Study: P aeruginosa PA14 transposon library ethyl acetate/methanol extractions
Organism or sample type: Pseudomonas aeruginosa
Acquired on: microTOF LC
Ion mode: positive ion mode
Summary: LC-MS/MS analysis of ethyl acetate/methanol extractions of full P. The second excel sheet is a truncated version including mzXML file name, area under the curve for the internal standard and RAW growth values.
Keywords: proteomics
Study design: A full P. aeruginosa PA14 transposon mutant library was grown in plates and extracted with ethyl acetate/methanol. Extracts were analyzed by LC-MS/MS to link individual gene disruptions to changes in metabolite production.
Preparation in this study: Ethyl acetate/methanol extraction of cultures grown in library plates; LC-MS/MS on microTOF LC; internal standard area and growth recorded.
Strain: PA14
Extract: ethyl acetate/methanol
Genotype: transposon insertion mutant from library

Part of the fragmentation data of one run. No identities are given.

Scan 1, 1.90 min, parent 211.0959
tall [>50%] at m/z 168.0708 196.0659.
medium [10-50%] at m/z 115.0579 169.0776 183.0939 193.0778 197.0714.
short [<10%] at m/z 98.0634 114.0482 138.1330 175.1208 181.0748 183.8385 198.0731.

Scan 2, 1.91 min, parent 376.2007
tall [>50%] at m/z 239.1402 312.1960.
medium [10-50%] at m/z 125.0755 153.1072 155.0835 181.0990 183.1478 220.1438 229.1583 233.1317 240.1323 259.3115 294.1877 313.1993.

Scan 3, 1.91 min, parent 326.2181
tall [>50%] at m/z 213.1259.
medium [10-50%] at m/z 86.0983 116.0751 190.0385 214.1259.
short [<10%] at m/z 70.0671 146.0414 172.0389 180.1155 184.1584 208.0413 215.1331 229.1799 279.1158.

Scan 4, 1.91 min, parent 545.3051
tall [>50%] at m/z 215.1420 230.1170.
medium [10-50%] at m/z 119.0847 195.0816 202.1211 216.1426 316.1923 331.1626.
short [<10%] at m/z 153.1033 178.0582 199.1090 213.0881 252.1005 296.1284.

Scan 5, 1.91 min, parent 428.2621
tall [>50%] at m/z 244.1320.
medium [10-50%] at m/z 70.0676 147.0793 217.1191 245.1312.
short [<10%] at m/z 86.1016 101.0716 130.0503 183.1504 197.1257 203.1094 211.1418 227.1052 314.1796.

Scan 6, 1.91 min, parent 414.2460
tall [>50%] at m/z 244.1330.
medium [10-50%] at m/z 143.1208 147.0796 213.1258 227.1077.
short [<10%] at m/z 70.0667 116.0740 130.0549 148.0751 183.1531 214.1300 228.1100 245.1376 246.1300.

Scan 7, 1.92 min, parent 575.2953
tall [>50%] at m/z 217.1323 245.1302 331.1615 428.2120.
medium [10-50%] at m/z 120.0827 170.0882 198.1300 216.1026 218.1392 226.1230 314.1483 332.1646 429.2193.
short [<10%] at m/z 234.1123.

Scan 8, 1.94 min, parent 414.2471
tall [>50%] at m/z 244.1319.
medium [10-50%] at m/z 130.0515 143.1196 147.0796 213.1257 227.1063.
short [<10%] at m/z 70.0666 86.0979 148.0784 214.1264 228.1071 245.1367 246.1328.

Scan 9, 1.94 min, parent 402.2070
tall [>50%] at m/z 159.0785 187.0731.
medium [10-50%] at m/z 116.0721 157.0959 160.0855 188.0738 215.1439 217.0871 241.1202.
short [<10%] at m/z 129.0920 150.0663 175.1208 213.0978 301.1179.

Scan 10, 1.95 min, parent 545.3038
tall [>50%] at m/z 215.1421 230.1180.
medium [10-50%] at m/z 185.0969 199.1075 213.0899 244.1329 283.1297 316.1929 367.1325.
short [<10%] at m/z 86.1033 189.0603 216.2048 227.1033 243.1293.

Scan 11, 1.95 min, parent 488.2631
tall [>50%] at m/z 244.1326 341.1840.
medium [10-50%] at m/z 70.0701 120.0842 130.0520 147.0781 216.1307 217.1337 227.1088 229.1560 245.1332 263.0694 276.1103 373.1826.

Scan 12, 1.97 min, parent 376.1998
tall [>50%] at m/z 153.1050 229.1584 312.1926.
medium [10-50%] at m/z 116.0718 136.0775 155.0798 181.1010 221.1290 233.1336 266.1830 267.1470 268.1403 279.1367 294.1935.

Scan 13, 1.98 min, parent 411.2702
tall [>50%] at m/z 213.1252.
medium [10-50%] at m/z 116.0715 244.1293.
short [<10%] at m/z 70.0670 147.0798 156.0802 169.1003 171.1491 197.1307 199.1435 203.1062 211.1508 214.1292 245.1047.

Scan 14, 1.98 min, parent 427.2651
tall [>50%] at m/z 217.1192 314.1720.
medium [10-50%] at m/z 70.0647 121.0616 158.0639 183.1516 197.0658 197.1376 203.1081 218.1222 275.1048 315.1728 326.1608.
short [<10%] at m/z 299.1300.

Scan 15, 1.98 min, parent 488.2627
tall [>50%] at m/z 229.1568 244.1292 341.1834.
medium [10-50%] at m/z 70.0656 120.0848 129.0724 147.0781 171.0748 182.0477 183.1544 199.0830 215.1416 217.1355 245.1301.

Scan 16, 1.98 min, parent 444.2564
tall [>50%] at m/z 244.1314.
medium [10-50%] at m/z 130.0507 147.0793 173.1313 231.0993 245.1347.
short [<10%] at m/z 70.0647 86.0992 120.0818 128.1100 185.1740 196.0649 227.1030 263.1067.

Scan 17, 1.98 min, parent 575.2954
tall [>50%] at m/z 217.1302 245.1318 331.1653 428.2159.
medium [10-50%] at m/z 120.0859 187.1026 216.0989 218.1425 226.1214 227.1027 234.1108 314.1356 359.1544 429.2220.

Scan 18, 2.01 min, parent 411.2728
tall [>50%] at m/z 213.1264.
medium [10-50%] at m/z 116.0722 171.1518 214.1284.
short [<10%] at m/z 70.0657 72.0835 199.1447.

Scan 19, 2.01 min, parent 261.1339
tall [>50%] at m/z 107.0514.
medium [10-50%] at m/z 91.0579 98.0643 114.0549 136.0806 137.0861 147.0443 154.0731 155.0820 188.1087 233.1297 261.1311.
short [<10%] at m/z 70.0647 100.0679.

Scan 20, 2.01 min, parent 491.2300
tall [>50%] at m/z 182.0480 229.1572.
medium [10-50%] at m/z 120.0868 157.0591 171.0787 181.0957 199.0759 217.1375 230.1605 244.1307 245.1345 246.0458 263.0714 341.1882.

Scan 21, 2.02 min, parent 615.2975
tall [>50%] at m/z 247.1140.
medium [10-50%] at m/z 240.1407 248.1183 369.1758.
short [<10%] at m/z 129.1079 150.0648 181.1003 209.0929 222.1277 249.1116 286.1424 333.1588 351.1653 358.1478.

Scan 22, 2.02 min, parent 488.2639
tall [>50%] at m/z 217.1356 229.1562 244.1326 341.1879.
medium [10-50%] at m/z 120.0840 129.0683 147.0807 181.0999 182.0493 195.1159 197.1284 227.1046 230.1559 245.1325.

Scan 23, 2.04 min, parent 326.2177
tall [>50%] at m/z 213.1266.
medium [10-50%] at m/z 86.0985 116.0732 183.1510 214.1273 215.1399.
short [<10%] at m/z 70.0673 98.0634 146.0312 172.0472 184.1497 190.0310 214.0319 229.1560.

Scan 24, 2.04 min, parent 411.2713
tall [>50%] at m/z 213.1250.
medium [10-50%] at m/z 171.1516 214.1275.
short [<10%] at m/z 70.0661 116.0719 155.0549 197.1263 215.1430 229.1441 230.1293 247.0808 270.3053 281.1083 374.1144.

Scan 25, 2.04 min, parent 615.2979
tall [>50%] at m/z 247.1147.
medium [10-50%] at m/z 209.0976 229.1575 240.1280 241.0793 248.1170 258.1115 351.1722.
short [<10%] at m/z 84.0838 181.0987 249.1088 323.1716 368.1685 369.1818.

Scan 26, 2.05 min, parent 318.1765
tall [>50%] at m/z 300.1735.
medium [10-50%] at m/z 70.0662 84.0838 120.0869 147.1075 153.1056 173.1244 181.0983 182.1055 209.1291 227.1185 244.1651 255.1139 301.1793.

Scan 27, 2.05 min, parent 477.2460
tall [>50%] at m/z 229.1564.
medium [10-50%] at m/z 151.0644 157.1015 168.0716 185.0951 205.0659 214.0529 237.1208 249.0962.
short [<10%] at m/z 150.0543 167.0710 216.0530 230.1689 247.1250.

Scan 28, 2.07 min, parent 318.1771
tall [>50%] at m/z 300.1719.
medium [10-50%] at m/z 84.0788 120.0850 125.0733 153.1028 160.0792 181.0972 217.1291 227.1206 244.1694 254.1134 255.1144 301.1765.
short [<10%] at m/z 70.0706.

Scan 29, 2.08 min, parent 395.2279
tall [>50%] at m/z 155.0965 266.1243.
medium [10-50%] at m/z 70.0647 86.0945 110.0731 121.0828 183.1515 217.1182 245.1212 249.1024 322.1801 328.1441 345.1677 363.1836.

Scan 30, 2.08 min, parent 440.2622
tall [>50%] at m/z 212.1069.
medium [10-50%] at m/z 125.0722 167.0841 171.0776 183.1486 184.1171 195.0796 196.0623 211.1460 229.1581 230.1182 244.1629 327.1682.
short [<10%] at m/z 310.1414.

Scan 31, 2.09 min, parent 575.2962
tall [>50%] at m/z 217.1336 331.1685 428.2126.
medium [10-50%] at m/z 120.0840 215.1431 216.1059 226.1202 229.1474 234.1122 244.1242 245.1255 246.1351 268.1301 429.2211.

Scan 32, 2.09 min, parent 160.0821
tall [>50%] at m/z 77.0376 117.0585.
medium [10-50%] at m/z 79.0533 89.0449 91.0548 95.0510 116.0535 126.9165 130.0697 132.0507 140.0499 143.0680 145.0571 158.0620.

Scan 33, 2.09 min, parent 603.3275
tall [>50%] at m/z 244.1307.
medium [10-50%] at m/z 169.1338 197.1310 227.1033 245.1372 261.1263 360.1884.
short [<10%] at m/z 70.0701 136.0816 147.0790 215.1431 233.1349 407.1995 489.2500.

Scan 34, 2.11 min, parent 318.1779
tall [>50%] at m/z 227.1197 300.1714.
medium [10-50%] at m/z 84.0832 130.0693 147.1114 153.1011 181.0994 244.1658 255.1188 301.1780.
short [<10%] at m/z 125.0762 135.0913 245.1716 254.1313.

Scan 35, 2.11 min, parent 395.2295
tall [>50%] at m/z 110.0736 155.0950 217.1211 249.1010 266.1273.
medium [10-50%] at m/z 147.0754 183.1492 235.1212 245.1125 248.1236 267.1250 302.1606 345.1650 363.1785.

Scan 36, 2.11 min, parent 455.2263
tall [>50%] at m/z 215.1423.
medium [10-50%] at m/z 167.0820 181.1062 195.0769 211.1458 226.1107 245.1168 292.1255.
short [<10%] at m/z 84.0428 169.1337 187.1107 213.0858 216.1477 225.1286.

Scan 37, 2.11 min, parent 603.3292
tall [>50%] at m/z 244.1326.
medium [10-50%] at m/z 197.1307 245.1342.
short [<10%] at m/z 136.0781 147.0792 169.1362 227.1059 228.1127 233.1336 261.1241 342.1793 360.2001 407.1922 504.2455.

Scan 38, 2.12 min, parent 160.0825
tall [>50%] at m/z 117.0586.
medium [10-50%] at m/z 92.0548 115.0577 116.0580 118.0717 130.0621 132.0819 145.0492.

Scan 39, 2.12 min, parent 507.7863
tall [>50%] at m/z 217.1218 314.1759 363.1823.
medium [10-50%] at m/z 110.0751 181.1009 191.0849 209.0969 235.1227 237.1189 266.1302 328.1658 345.1708 346.1518 474.2161.

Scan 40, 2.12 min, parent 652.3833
tall [>50%] at m/z 314.1749.
medium [10-50%] at m/z 208.1093 217.1201 322.1821 339.2049 634.3572.
short [<10%] at m/z 181.0993 198.1221 226.1190 276.1733 315.1762 321.1951 340.1983 436.2560.

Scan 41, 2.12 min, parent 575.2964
tall [>50%] at m/z 217.1342 331.1624 428.2155.
medium [10-50%] at m/z 120.0850 169.1334 215.1470 216.0995 218.1359 226.1206 230.1148 231.1189 245.1363 314.1501 429.2142.

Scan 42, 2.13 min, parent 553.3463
tall [>50%] at m/z 244.1311.
medium [10-50%] at m/z 183.1504 211.1460 310.2167.
short [<10%] at m/z 70.0664 147.0799 197.1317 208.1054 227.1027 229.1586 235.0944 245.1359 246.1760 327.1614.

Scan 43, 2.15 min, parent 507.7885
tall [>50%] at m/z 217.1211 314.1732.
medium [10-50%] at m/z 181.0996 191.0842 208.1069 249.1006 266.1279 328.1822 345.1711 346.1468 363.1830 473.2224 474.2116 491.2455.

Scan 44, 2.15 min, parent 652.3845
tall [>50%] at m/z 314.1746.
medium [10-50%] at m/z 208.1111 217.1220 315.1753 339.2039.
short [<10%] at m/z 181.1007 209.0973 211.1455 226.1212 276.1755 321.1941 322.1827 419.2291 634.3561.

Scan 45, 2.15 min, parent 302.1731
tall [>50%] at m/z 130.0549 136.0779 169.1390 197.1301 233.1305.
medium [10-50%] at m/z 70.0665 72.0761 84.0493 137.0798 147.0817 198.1329 227.1036 243.1191 244.1304.

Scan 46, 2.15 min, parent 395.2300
tall [>50%] at m/z 110.0736 155.0956 217.1192 266.1280.
medium [10-50%] at m/z 86.0965 199.1080 238.1359 248.1228 249.1048 250.1031 267.1332 328.1385 339.2025 345.1584.

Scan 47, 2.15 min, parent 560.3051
tall [>50%] at m/z 217.1207.
medium [10-50%] at m/z 203.1037 218.1208 231.1000.
short [<10%] at m/z 70.0681 140.0757 168.0687 185.0997 199.1137 232.1003 245.1200 330.2108 344.1880.

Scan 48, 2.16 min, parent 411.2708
tall [>50%] at m/z 213.1260.
medium [10-50%] at m/z 110.0755 171.1522.
short [<10%] at m/z 70.0667 73.0841 129.1087 169.1749 214.1312 244.1328 257.1705 272.1591 300.1710 329.1490 378.4539.

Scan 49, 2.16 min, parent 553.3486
tall [>50%] at m/z 244.1303.
medium [10-50%] at m/z 147.0786 183.1511 211.1471 212.1059 229.1558 245.1338.
short [<10%] at m/z 70.0647 169.1368 197.1347 227.1125 230.1192 310.2112 327.1646.

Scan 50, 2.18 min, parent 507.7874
tall [>50%] at m/z 217.1218 314.1725.
medium [10-50%] at m/z 110.0737 181.1020 218.1236 237.1171 246.1185 266.1262 328.1776 345.1701 346.1488 363.1765 473.2243 474.2098.

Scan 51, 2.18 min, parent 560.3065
tall [>50%] at m/z 217.1210.
medium [10-50%] at m/z 203.1052 231.1011.
short [<10%] at m/z 70.0644 140.0749 211.1438 218.1218 232.1050 245.1183 330.2022 344.1858.

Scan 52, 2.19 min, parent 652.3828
tall [>50%] at m/z 314.1765.
medium [10-50%] at m/z 217.1224 315.1761 339.2062.
short [<10%] at m/z 180.1147 181.1024 208.1117 209.0946 211.1446 226.1220 276.1753 321.1918 322.1843 634.3586.

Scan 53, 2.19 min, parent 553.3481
tall [>50%] at m/z 244.1322.
medium [10-50%] at m/z 211.1474 212.1090.
short [<10%] at m/z 147.0790 148.0820 167.0823 183.1524 227.1101 229.1632 245.1351 310.2161 327.1648 343.2004 440.2503.

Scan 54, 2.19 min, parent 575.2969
tall [>50%] at m/z 217.1349 428.2154.
medium [10-50%] at m/z 120.0867 218.1359 226.1197 234.1125 243.1394 245.1293 323.1758 331.1599 332.1639 429.2242.
short [<10%] at m/z 126.0564 215.1456.

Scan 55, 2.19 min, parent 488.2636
tall [>50%] at m/z 217.1358 244.1328 245.1283 341.1830.
medium [10-50%] at m/z 114.0551 117.9335 120.0368 120.0818 130.0521 147.0813 183.1479 206.1007 211.1431 227.1040.

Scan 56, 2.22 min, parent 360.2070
tall [>50%] at m/z 229.1546.
medium [10-50%] at m/z 70.0630 181.1043 201.1162.
short [<10%] at m/z 100.0745 104.0559 125.0736 129.0956 171.0681 183.1511 203.1066 225.0621 251.1553 266.1613.

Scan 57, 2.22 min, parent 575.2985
tall [>50%] at m/z 217.1336 245.1313 428.2119.
medium [10-50%] at m/z 120.0848 195.1174 216.0955 218.1393 226.1186 229.1090 244.1304 315.1838 323.1693 331.1653 429.2194.

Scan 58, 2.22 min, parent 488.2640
tall [>50%] at m/z 217.1374 244.1324 245.1264.
medium [10-50%] at m/z 116.0788 120.0857 130.0500 147.0784 171.0622 183.1479 197.0983 254.1561 272.1681 341.1823 342.1898.

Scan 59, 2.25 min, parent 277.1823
tall [>50%] at m/z 70.0694 84.0452 86.0987 169.1362 183.1531 211.1458 244.1320.
medium [10-50%] at m/z 98.0622 115.0874 130.0508 147.0804 197.1287 227.1074 264.2108.

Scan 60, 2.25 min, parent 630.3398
tall [>50%] at m/z 244.1308.
medium [10-50%] at m/z 147.0795 391.1974.
short [<10%] at m/z 183.1515 222.1256 227.1080 241.1396 245.1309 246.1401 337.1806 369.1952 387.2040 456.2448 484.2457.

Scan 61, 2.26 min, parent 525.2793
tall [>50%] at m/z 244.1326.
medium [10-50%] at m/z 70.0648 147.0793 205.1007 227.1130 230.1101 257.1402 279.1052 312.1900 314.1752 341.2268 351.1841 395.1961 422.1934.

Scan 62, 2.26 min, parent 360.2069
tall [>50%] at m/z 229.1589.
medium [10-50%] at m/z 70.0675 104.0585 120.0819 183.1460 201.1100 230.1611 247.1210.
short [<10%] at m/z 116.0720 128.0825 153.0639 155.0813 198.1143 226.1055.

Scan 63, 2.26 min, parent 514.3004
tall [>50%] at m/z 284.1266 415.2191.
medium [10-50%] at m/z 155.0841 169.1367 187.0736 197.1314 229.1552 243.1408 254.1529 256.1323 285.1288 318.1712 397.2106 416.2263.

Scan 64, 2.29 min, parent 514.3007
tall [>50%] at m/z 155.0846 284.1277 415.2209.
medium [10-50%] at m/z 70.0665 169.1352 187.0711 197.1326 243.1384 244.1370 285.1301 302.1379 318.1687 383.1961 416.2137.

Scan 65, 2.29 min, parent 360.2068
tall [>50%] at m/z 229.1577.
medium [10-50%] at m/z 70.0667 230.1633.
short [<10%] at m/z 104.0556 126.0564 181.1006 183.1523 185.0591 201.1133 213.1192 217.1386 243.1384 247.1227 263.1466.

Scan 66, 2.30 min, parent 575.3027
tall [>50%] at m/z 217.1352 428.2158.
medium [10-50%] at m/z 70.0680 120.0839 216.1019 226.1216 245.1329 331.1651 429.2205.
short [<10%] at m/z 115.0906 126.0564 198.1251 218.1387 342.1869.

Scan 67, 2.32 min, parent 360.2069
tall [>50%] at m/z 229.1567.
medium [10-50%] at m/z 70.0657 230.1599.
short [<10%] at m/z 104.0567 153.1050 181.0983 183.1512 263.1447.

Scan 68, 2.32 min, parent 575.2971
tall [>50%] at m/z 217.1360 331.1649 428.2145.
medium [10-50%] at m/z 120.0835 198.1241 218.1435 226.1232 234.1103 245.1317 314.1404 332.1630 429.2122.
short [<10%] at m/z 195.1144 323.1722.

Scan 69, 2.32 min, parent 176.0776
tall [>50%] at m/z 159.0698.
medium [10-50%] at m/z 120.0458 130.0660 160.0720.
short [<10%] at m/z 92.0454 103.0549 105.0574 114.0551 118.0650 144.0510 147.0754 158.0617 162.0557 174.0992.

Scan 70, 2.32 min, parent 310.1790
tall [>50%] at m/z 217.1365 244.1686.
medium [10-50%] at m/z 104.0602 120.0841 129.1103 147.1174 148.1321 156.1229 203.0703 217.0453 245.1744 262.0800 300.1664.
short [<10%] at m/z 158.0882.

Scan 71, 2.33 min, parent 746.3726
tall [>50%] at m/z 217.1368 244.1691.
medium [10-50%] at m/z 167.0842 195.0796 218.1384 226.1570 245.1680 259.0752 328.1358 356.1311 475.1916 488.2824 682.3578 683.3575.

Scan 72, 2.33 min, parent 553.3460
tall [>50%] at m/z 229.1563.
medium [10-50%] at m/z 70.0648 147.0773 183.1522 211.1487 212.1046 213.1176 230.1206 244.1325 245.1237 309.1558 325.1850 326.1807 440.2480.

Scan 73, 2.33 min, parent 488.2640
tall [>50%] at m/z 244.1334 341.1842.
medium [10-50%] at m/z 120.0853 130.0527 211.1481 217.1358 245.1277 342.1845.
short [<10%] at m/z 70.0674 147.0832 226.1248 233.1319 279.1415 323.1754.

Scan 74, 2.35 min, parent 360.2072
tall [>50%] at m/z 229.1581.
medium [10-50%] at m/z 70.0656 230.1626.
short [<10%] at m/z 104.0542 181.1000 183.1523 201.1121 312.1970.

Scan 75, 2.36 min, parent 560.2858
tall [>50%] at m/z 245.1172.
medium [10-50%] at m/z 141.1050 169.0998 246.1199.
short [<10%] at m/z 70.0672 120.0832 170.1072 217.1319 298.1572 316.1647 392.1824 489.2382.

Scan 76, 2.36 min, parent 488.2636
tall [>50%] at m/z 217.1364 244.1325 341.1845.
medium [10-50%] at m/z 70.0652 120.0838 147.0792 245.1279 342.1902.
short [<10%] at m/z 126.0581 130.0538 183.1521 195.1172 211.1474 218.1443.

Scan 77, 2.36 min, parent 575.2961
tall [>50%] at m/z 331.1647 428.2143.
medium [10-50%] at m/z 120.0861 199.0734 216.1027 217.1366 226.1131 230.1165 234.1110 245.1308 246.1301 333.1628 429.2006 575.2907.

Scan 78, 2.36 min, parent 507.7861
tall [>50%] at m/z 217.1205.
medium [10-50%] at m/z 181.0953 191.0906 207.1274 209.0901 245.1041 266.1241 314.1727 345.1708 347.1512 363.1809 459.2263 473.2194 474.2047.

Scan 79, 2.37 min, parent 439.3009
tall [>50%] at m/z 183.1539 211.1435 229.1573 326.2083.
medium [10-50%] at m/z 86.1019 98.0603 116.0702 132.1026 212.1479 213.1180 217.1196 327.2052.
short [<10%] at m/z 167.0842 183.0530.

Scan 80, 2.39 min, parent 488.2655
tall [>50%] at m/z 244.1356 341.1856.
medium [10-50%] at m/z 70.0647 120.0840 136.0777 183.1537 211.1463 217.1351 218.1356 227.1109 233.1319 245.1301 261.1279 376.1806.

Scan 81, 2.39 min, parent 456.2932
tall [>50%] at m/z 226.1216 357.2155.
medium [10-50%] at m/z 70.0662 169.1368 197.1299 198.1275 242.1490 243.1369 244.1329 260.1611 263.1404 340.1862 358.2203 360.1991.

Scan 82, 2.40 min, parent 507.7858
tall [>50%] at m/z 217.1213 314.1706.
medium [10-50%] at m/z 181.0972 191.0876 245.0995 266.1265 286.1498 296.1282 328.1682 346.1589 363.1796 392.1669 473.2165 474.2222.

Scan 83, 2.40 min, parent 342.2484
tall [>50%] at m/z 229.1585.
medium [10-50%] at m/z 70.0650 183.1520 230.1625.
short [<10%] at m/z 98.0633 114.0934 127.0529 184.0891 206.0327 231.1456 235.1162 238.8251 245.1309 253.0720.

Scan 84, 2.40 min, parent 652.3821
tall [>50%] at m/z 314.1731.
medium [10-50%] at m/z 208.1087 217.1192.
short [<10%] at m/z 180.1177 183.1476 229.1578 244.1302 245.1183 276.1700 321.1889 322.1840 339.2102 634.3595 652.3812.

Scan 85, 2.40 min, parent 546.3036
tall [>50%] at m/z 233.1311 261.1232.
medium [10-50%] at m/z 116.0696 229.1609 234.1371 279.1306 314.1781 342.2398 357.2099 376.1863.
short [<10%] at m/z 115.0851 226.1272 268.1737 331.1676.

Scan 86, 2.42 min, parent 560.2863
tall [>50%] at m/z 245.1161.
medium [10-50%] at m/z 141.1048 169.0997 246.1191.
short [<10%] at m/z 120.0857 185.1021 213.1570 217.1348 229.1500 298.1609 316.1671 360.1961 392.1837 393.1843.

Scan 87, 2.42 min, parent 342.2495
tall [>50%] at m/z 229.1572.
medium [10-50%] at m/z 70.0665 230.1582.
short [<10%] at m/z 86.0971 164.1392 167.1580 183.1549 185.1542 195.1823 203.1334 211.0859 229.0526 231.1646 263.1069.

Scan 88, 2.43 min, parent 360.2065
tall [>50%] at m/z 229.1583.
medium [10-50%] at m/z 213.1258 217.1367 230.1646.
short [<10%] at m/z 70.0646 116.0718 120.0850 121.0826 181.1031 183.1542 215.1334 228.1126 263.1390 312.1862.

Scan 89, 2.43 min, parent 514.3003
tall [>50%] at m/z 229.1574.
medium [10-50%] at m/z 159.0782 187.0727 230.1607.
short [<10%] at m/z 70.0676 183.1507 241.1230.

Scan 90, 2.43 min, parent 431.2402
tall [>50%] at m/z 169.0984 244.1662.
medium [10-50%] at m/z 70.0654 116.0697 120.0834 141.1045 159.0935 170.0988 217.1343 245.1303 263.1400 270.1304 360.2037.
short [<10%] at m/z 316.1722.

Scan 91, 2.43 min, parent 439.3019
tall [>50%] at m/z 183.1517 211.1466 229.1581 326.2096.
medium [10-50%] at m/z 70.0661 86.0978 98.0595 116.0718 184.1495 195.1150 212.1458 213.1246 230.1597 327.2094.
